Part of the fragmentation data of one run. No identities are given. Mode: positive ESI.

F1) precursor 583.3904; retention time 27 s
# m/z	rel. int.
583.391	100
575.385	4
574.878	29
566.358	2
564.359	6
547.328	4
511.293	2
503.308	4
485.213	19
459.276	3
432.275	3
415.249	4
388.247	3
371.227	5
353.221	2
327.201	3
265.161	2
221.139	4
199.126	3
177.110	8
133.086	11
89.060	6

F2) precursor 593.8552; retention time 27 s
# m/z	rel. int.
593.856	100
585.832	2
585.341	20
585.288	10
555.254	2
541.264	12
511.223	3
497.234	8
453.217	4
435.192	2
409.183	5
365.156	6
353.216	3
309.196	2
284.143	3
262.133	3
259.207	2
240.114	3
177.113	4
147.081	2
133.084	7
89.062	4

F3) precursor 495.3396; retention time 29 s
# m/z	rel. int.
495.341	100
487.329	5
486.828	65
478.314	18
476.307	5
459.275	5
430.767	7
415.258	9
371.226	7
353.216	4
327.205	10
309.195	4
300.198	4
283.173	10
265.166	5
259.206	4
239.148	7
221.138	11
177.113	16
147.081	7
133.086	22
89.062	14

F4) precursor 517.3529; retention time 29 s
# m/z	rel. int.
517.353	100
509.338	5
508.840	42
503.306	4
500.327	9
476.305	3
459.278	5
452.781	3
415.252	3
397.243	3
371.225	5
344.226	3
327.202	5
309.193	4
283.176	4
265.165	3
239.149	4
221.139	7
177.112	13
147.081	4
133.086	15
89.061	10

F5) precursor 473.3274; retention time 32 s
# m/z	rel. int.
473.326	100
465.313	6
464.812	76
459.284	8
456.299	25
415.258	11
408.748	9
371.225	6
353.213	5
327.201	16
315.214	5
283.172	14
253.137	4
239.149	8
221.140	15
219.128	5
195.120	5
177.112	20
147.080	7
133.084	29
89.061	16
57.074	5

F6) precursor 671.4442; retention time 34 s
# m/z	rel. int.
671.445	100
669.301	1
663.432	3
662.929	19
652.408	4
635.384	2
608.395	2
599.344	1
591.362	3
564.359	3
547.334	3
520.332	2
503.310	2
476.307	2
459.282	2
432.281	2
265.161	2
259.205	1
221.137	4
177.112	6
133.085	11
89.060	4

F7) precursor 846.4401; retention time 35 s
# m/z	rel. int.
846.441	34
432.239	42
415.212	100
397.200	2
295.119	1
281.138	5
135.080	3
119.085	12

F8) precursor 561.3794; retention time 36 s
# m/z	rel. int.
561.377	100
553.370	3
552.865	38
547.328	3
544.346	5
520.334	3
503.308	3
496.805	5
459.282	4
432.192	3
415.255	3
371.230	4
327.199	2
309.190	2
277.215	3
265.160	2
259.206	2
233.189	3
221.138	4
177.111	8
133.085	12
89.060	7

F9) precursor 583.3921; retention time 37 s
# m/z	rel. int.
583.392	100
575.381	4
574.878	39
566.366	3
564.359	5
547.331	3
520.336	3
518.817	4
503.308	4
459.279	2
432.281	2
415.255	4
371.228	4
353.215	3
327.201	3
277.216	3
265.164	2
233.188	3
221.138	4
177.111	12
133.085	14
89.060	7

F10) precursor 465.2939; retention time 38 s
# m/z	rel. int.
465.292	100
456.772	11
400.716	13
392.206	3
381.181	3
293.119	2
277.218	5
249.097	3
235.116	3
233.190	5
191.091	2
175.097	3
165.092	5
161.042	5
147.082	4
147.068	3
133.088	5
121.067	4
117.017	4
103.040	3
87.046	3
57.074	4

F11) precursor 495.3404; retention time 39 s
# m/z	rel. int.
495.339	100
487.331	4
486.827	60
478.311	12
459.279	5
432.288	4
430.764	12
422.252	6
415.257	5
371.230	4
327.201	6
283.174	6
277.217	5
239.148	4
221.139	7
177.112	14
165.091	4
147.080	4
133.086	18
121.064	4
89.060	16
57.073	5

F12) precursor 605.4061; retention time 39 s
# m/z	rel. int.
605.402	100
597.388	2
596.890	25
591.352	3
588.367	3
564.355	4
547.332	3
540.830	2
520.331	2
503.306	3
459.280	3
415.252	3
388.251	2
371.227	2
327.201	2
309.192	2
277.214	2
265.165	2
221.138	3
177.111	8
133.086	11
89.061	5

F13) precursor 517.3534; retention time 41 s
# m/z	rel. int.
517.354	100
509.343	6
508.840	60
503.309	3
500.327	5
459.280	4
452.778	19
371.226	3
327.203	4
283.176	3
277.216	11
265.165	4
233.190	9
221.139	7
177.112	14
175.095	3
165.091	5
147.081	5
133.086	20
121.065	7
89.061	12
57.073	6

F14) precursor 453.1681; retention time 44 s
# m/z	rel. int.
453.168	100
444.306	39
435.789	4
388.244	9
387.746	5
322.250	2
310.194	2
278.218	4
277.221	3
234.196	4
193.120	2
178.113	3
177.113	5
165.090	3
147.080	2
135.087	2
134.089	3
133.085	8
122.070	3
121.065	5
89.060	5
57.072	6

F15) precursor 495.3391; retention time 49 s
# m/z	rel. int.
495.341	100
487.329	6
486.828	63
430.766	30
422.252	4
397.244	2
353.217	3
321.243	3
309.192	2
277.217	14
265.166	3
233.190	12
221.139	5
209.116	3
177.113	9
175.098	3
165.091	7
147.082	3
133.086	15
121.065	9
89.061	10
57.072	7

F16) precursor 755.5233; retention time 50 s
# m/z	rel. int.
755.526	100
738.498	14
737.496	2
694.473	1
626.378	1
625.372	1
322.247	1
279.222	1
278.219	2
277.217	2
234.194	1
233.190	1
178.116	1
177.112	1
134.089	1
133.087	2
89.061	1

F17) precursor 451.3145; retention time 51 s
# m/z	rel. int.
451.314	100
443.301	7
442.800	85
397.241	3
386.738	39
378.225	8
321.244	4
277.215	18
265.167	3
233.190	14
221.138	5
209.117	9
177.112	13
175.097	3
165.090	13
147.080	6
133.085	21
131.069	3
121.064	19
89.060	13
87.044	3
57.072	18

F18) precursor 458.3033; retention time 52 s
# m/z	rel. int.
458.303	100
450.287	8
449.791	76
441.281	4
393.730	23
385.215	5
329.167	4
279.144	10
277.214	8
235.116	8
233.190	7
221.135	4
191.102	4
177.112	7
175.094	5
165.091	10
163.110	4
133.083	6
121.065	7
89.060	8
87.047	4
57.073	9

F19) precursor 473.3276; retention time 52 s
# m/z	rel. int.
473.326	100
465.316	4
464.813	72
459.276	3
408.750	41
400.234	6
397.238	2
353.214	3
321.241	3
277.216	17
265.163	2
233.190	13
221.137	4
209.116	5
177.111	12
165.091	10
147.080	4
133.085	17
121.065	14
89.061	12
87.045	3
57.073	10

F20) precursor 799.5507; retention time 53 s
# m/z	rel. int.
799.547	100
782.522	12
781.518	2
670.395	1
279.221	1
278.219	1
277.214	1
234.191	1
233.189	1
178.114	1
177.111	1
133.085	1
89.060	1

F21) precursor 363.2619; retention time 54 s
# m/z	rel. int.
363.263	100
354.749	23
346.016	38
277.219	89
233.190	13
133.088	37
121.067	18
89.061	15
57.071	3

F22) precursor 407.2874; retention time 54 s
# m/z	rel. int.
407.287	100
403.225	3
399.277	6
398.775	76
342.711	19
334.200	8
277.216	20
253.139	3
233.190	18
221.139	5
209.118	8
177.113	13
175.095	3
165.092	13
149.096	3
147.079	5
133.086	18
121.064	21
113.132	4
89.061	14
87.044	3
57.072	28

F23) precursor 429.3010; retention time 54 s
# m/z	rel. int.
429.300	100
421.286	5
420.789	78
364.724	31
356.211	10
353.219	3
321.241	3
309.190	4
277.217	17
265.163	4
233.191	11
221.138	5
209.119	6
177.111	12
165.090	12
149.096	3
147.081	5
133.085	19
121.065	20
113.132	4
89.060	13
57.072	19

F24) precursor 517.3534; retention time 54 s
# m/z	rel. int.
517.353	100
509.340	6
508.839	52
503.309	2
452.777	20
444.264	2
353.216	2
309.189	3
277.217	14
265.166	2
233.189	8
221.138	4
209.116	3
177.112	9
165.090	6
147.079	3
133.085	12
131.070	2
121.065	8
89.061	8
87.044	2
57.072	5

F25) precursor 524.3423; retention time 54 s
# m/z	rel. int.
524.340	100
516.336	4
515.828	44
459.770	10
323.179	3
321.243	3
277.212	12
251.137	3
235.117	2
233.190	7
221.139	3
191.088	2
177.112	4
165.090	4
147.072	3
133.085	7
131.071	4
121.064	5
103.040	3
89.061	6
87.046	3
57.073	3

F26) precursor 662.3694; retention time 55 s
# m/z	rel. int.
647.430	100
645.414	86
645.382	27
335.220	26
275.206	36
231.176	16
177.110	10
133.091	41
89.061	10

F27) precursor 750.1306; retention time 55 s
# m/z	rel. int.
691.466	43
321.245	88
233.190	100
219.121	73
59.062	38

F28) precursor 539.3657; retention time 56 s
# m/z	rel. int.
539.365	100
531.355	5
530.853	33
508.837	1
474.790	11
353.211	2
321.246	3
309.191	1
277.215	10
259.204	2
233.187	6
221.141	3
209.115	2
177.112	6
165.091	3
149.095	2
147.078	2
133.086	11
121.065	5
89.060	6
87.045	2
57.072	3

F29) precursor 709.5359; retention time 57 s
# m/z	rel. int.
707.222	4
692.466	100
691.463	5
648.443	4
580.339	10
579.335	3
322.247	6
321.244	4
278.220	19
277.217	18
234.194	7
233.191	10
221.139	3
178.116	3
177.112	10
175.096	3
165.091	3
147.080	3
134.089	4
133.086	15
121.065	3
89.061	6

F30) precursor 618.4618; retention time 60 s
# m/z	rel. int.
603.422	21
601.383	100
335.230	27
277.220	22
257.178	9
205.066	17
133.083	20
131.072	15
59.065	13

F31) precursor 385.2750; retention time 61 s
# m/z	rel. int.
385.272	100
376.760	72
341.207	17
303.221	16
277.236	8
277.217	62
233.189	49
221.137	10
209.128	13
191.105	6
177.109	16
175.100	12
165.086	18
149.093	11
147.077	14
133.090	28
131.068	11
121.064	50
93.073	13
89.061	20
87.047	9
57.072	60

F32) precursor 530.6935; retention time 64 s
# m/z	rel. int.
515.359	45
515.336	33
513.343	100
277.218	24
177.115	10
175.090	13
133.080	11

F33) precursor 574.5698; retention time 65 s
# m/z	rel. int.
559.397	100
557.376	16
557.344	24
557.329	16
379.243	7
319.233	24
277.220	28
233.184	26
219.083	15
177.120	9
175.062	4
165.096	13
133.077	16
89.060	10
73.033	13
59.062	8

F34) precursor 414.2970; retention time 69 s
# m/z	rel. int.
405.763	3
397.264	12
397.210	5
379.248	100
321.241	3
285.133	50
267.123	43
233.196	9
227.123	9
223.093	2
209.119	10
165.101	3
163.113	1
147.064	7
135.084	3
131.082	2
121.063	7
103.038	15
93.074	1
91.052	2
87.042	3
57.075	5

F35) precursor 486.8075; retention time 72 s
# m/z	rel. int.
471.337	100
359.222	15
359.204	66
277.213	13
219.084	17
121.062	4
60.083	6
59.069	12
57.073	9

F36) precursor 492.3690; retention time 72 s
# m/z	rel. int.
492.367	100
475.347	47
475.309	4
474.329	15
363.219	21
362.212	8
361.217	3
318.190	5
279.220	4
274.158	1
235.193	8
209.112	4
166.095	3
165.092	3
135.088	2
122.068	2
121.063	4
90.065	2
89.060	5

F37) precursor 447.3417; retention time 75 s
# m/z	rel. int.
447.341	100
430.313	96
429.315	6
428.952	3
318.188	33
317.187	30
316.182	11
278.220	5
236.200	3
234.189	5
210.120	3
168.101	3
167.095	4
166.095	4
165.091	4
149.087	2
148.079	3
135.094	4
134.088	4
133.087	4
122.067	4
121.065	7

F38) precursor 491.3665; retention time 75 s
# m/z	rel. int.
491.364	100
474.341	60
473.341	3
362.214	11
361.211	8
360.209	2
324.256	2
280.231	2
279.216	1
278.221	3
234.196	4
179.118	2
178.112	3
167.093	2
166.088	2
165.089	2
135.095	2
134.087	2
133.088	4
122.069	3
121.064	2
89.058	2

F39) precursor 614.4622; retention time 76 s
# m/z	rel. int.
614.464	100
554.305	6
553.300	2
515.350	1
321.239	1
100.112	9

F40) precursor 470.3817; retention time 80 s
# m/z	rel. int.
470.379	100
408.101	4
350.158	6
349.160	2
88.112	43

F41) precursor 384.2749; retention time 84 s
# m/z	rel. int.
384.275	100
277.224	1
272.167	1
271.151	1
255.123	45
227.128	23
209.112	2
183.099	1
165.089	8
147.080	1
133.090	2
121.065	7
117.056	1
91.051	1
89.062	1
73.030	8
57.073	5

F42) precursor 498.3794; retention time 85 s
# m/z	rel. int.
498.384	100
372.971	13
88.112	39
88.075	3

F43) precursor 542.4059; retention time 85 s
# m/z	rel. int.
542.406	100
88.114	16

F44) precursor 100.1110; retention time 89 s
# m/z	rel. int.
83.089	84
58.066	3
55.078	2
55.057	100
53.042	5

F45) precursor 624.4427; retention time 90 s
# m/z	rel. int.
624.447	100
607.420	1
524.858	8
524.826	16
516.316	7
311.201	2
221.136	3
199.125	3
184.066	2
135.082	3
133.083	9
89.061	5
73.030	1

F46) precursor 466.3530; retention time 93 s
# m/z	rel. int.
466.354	100
100.126	4
100.113	32
83.085	3
55.060	5

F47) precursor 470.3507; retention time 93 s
# m/z	rel. int.
470.351	100
453.330	25
453.315	19
370.740	48
362.217	5
315.184	25
285.181	6
284.186	6
177.104	7
165.093	3
133.087	10
89.064	6
88.123	4
88.111	14

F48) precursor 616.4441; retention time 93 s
# m/z	rel. int.
616.444	100
599.414	18
557.148	3
513.186	1
487.287	3
317.251	7
309.191	2
273.217	5
249.152	1
187.113	1
161.098	1
135.082	2
133.087	5
89.061	1

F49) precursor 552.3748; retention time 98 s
# m/z	rel. int.
289.244	100
277.219	98
89.061	55

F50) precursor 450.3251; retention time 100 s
# m/z	rel. int.
450.320	100
441.810	21
433.149	26
364.728	4
209.115	6
133.091	3
57.074	3

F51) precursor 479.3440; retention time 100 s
# m/z	rel. int.
479.343	100
470.842	21
470.820	9
462.193	4
462.178	3
442.808	9
414.768	18
386.733	10
378.225	2
221.138	1
209.120	10
177.107	2
165.096	10
89.063	6
87.045	3
57.076	5

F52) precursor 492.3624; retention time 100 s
# m/z	rel. int.
492.364	100
419.233	10
392.757	14
384.239	21
251.044	6
177.117	3
133.081	3
89.058	1

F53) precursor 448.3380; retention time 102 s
# m/z	rel. int.
448.340	100
348.726	20
340.208	49
327.185	7
199.120	3
179.119	5
133.088	7
89.062	5

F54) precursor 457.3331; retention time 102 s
# m/z	rel. int.
457.330	100
448.816	36
420.781	6
392.754	16
364.720	1
328.191	7
306.164	1
228.135	4
149.097	1
133.083	9
101.061	10
57.078	5

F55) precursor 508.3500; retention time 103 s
# m/z	rel. int.
508.348	100
499.837	2
471.818	4
467.166	8
435.165	26
415.738	6
235.119	6
228.998	3
177.109	3
165.091	4
117.011	2
113.099	2
87.049	2

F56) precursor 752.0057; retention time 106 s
# m/z	rel. int.
752.004	18
749.145	4
743.489	5
735.494	31
734.516	100
690.487	5
636.420	5
622.389	14
602.436	6
580.329	5
364.297	4
320.268	18
319.264	15
277.218	5
275.239	8
259.203	5
221.139	5
207.137	5
177.113	13
133.086	17
89.061	7

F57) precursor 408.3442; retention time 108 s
# m/z	rel. int.
149.021	15
100.113	100
83.087	6

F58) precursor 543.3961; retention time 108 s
# m/z	rel. int.
526.370	38
436.773	100
428.254	77
221.136	6
177.115	22
133.086	22

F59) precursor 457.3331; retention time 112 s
# m/z	rel. int.
457.335	100
448.818	11
448.803	2
440.299	1
420.784	13
392.754	7
364.722	10
356.209	6
333.280	2
328.188	4
177.124	2
177.111	3
165.089	5
133.087	4
121.065	2
101.062	5
93.069	1
89.061	3
87.048	1
57.079	2
57.074	3

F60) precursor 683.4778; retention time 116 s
# m/z	rel. int.
683.472	100
675.463	2
674.966	10
591.365	1
564.357	3
547.331	1
520.348	3
503.297	2
459.281	3
415.261	3
388.245	1
353.216	3
344.234	1
321.237	1
267.187	1
259.203	1
221.137	1
177.110	3
175.105	2
133.086	5
89.058	3

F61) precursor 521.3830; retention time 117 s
# m/z	rel. int.
504.254	100
476.300	31
448.205	30
414.767	61
414.747	19
406.247	9
313.108	8
184.071	25
177.110	22
133.085	39

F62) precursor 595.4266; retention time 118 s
# m/z	rel. int.
595.418	100
586.915	45
578.395	3
547.337	7
503.282	2
459.267	16
415.262	7
184.072	2
177.115	3
173.090	3
133.090	8
89.071	1
89.062	10
57.073	2

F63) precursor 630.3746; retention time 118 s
# m/z	rel. int.
630.381	100
613.428	5
548.304	1
532.336	4
531.273	31
527.199	4
489.243	3
411.184	5
397.203	3
274.055	3
272.168	2
203.010	1
142.080	1
135.084	2
133.063	2
119.086	4
115.057	1
100.115	1
100.107	1

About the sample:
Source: Rattus norvegicus
Study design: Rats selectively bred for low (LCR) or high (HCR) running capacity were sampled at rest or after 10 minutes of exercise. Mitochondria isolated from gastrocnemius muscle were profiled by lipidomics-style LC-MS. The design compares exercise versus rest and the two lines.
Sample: strain: low capacity runner (LCR); method: positive mode; material: isolated skeletal muscle mitochondria (gastrocnemius); treatment: 10 minutes exercise
Dataset: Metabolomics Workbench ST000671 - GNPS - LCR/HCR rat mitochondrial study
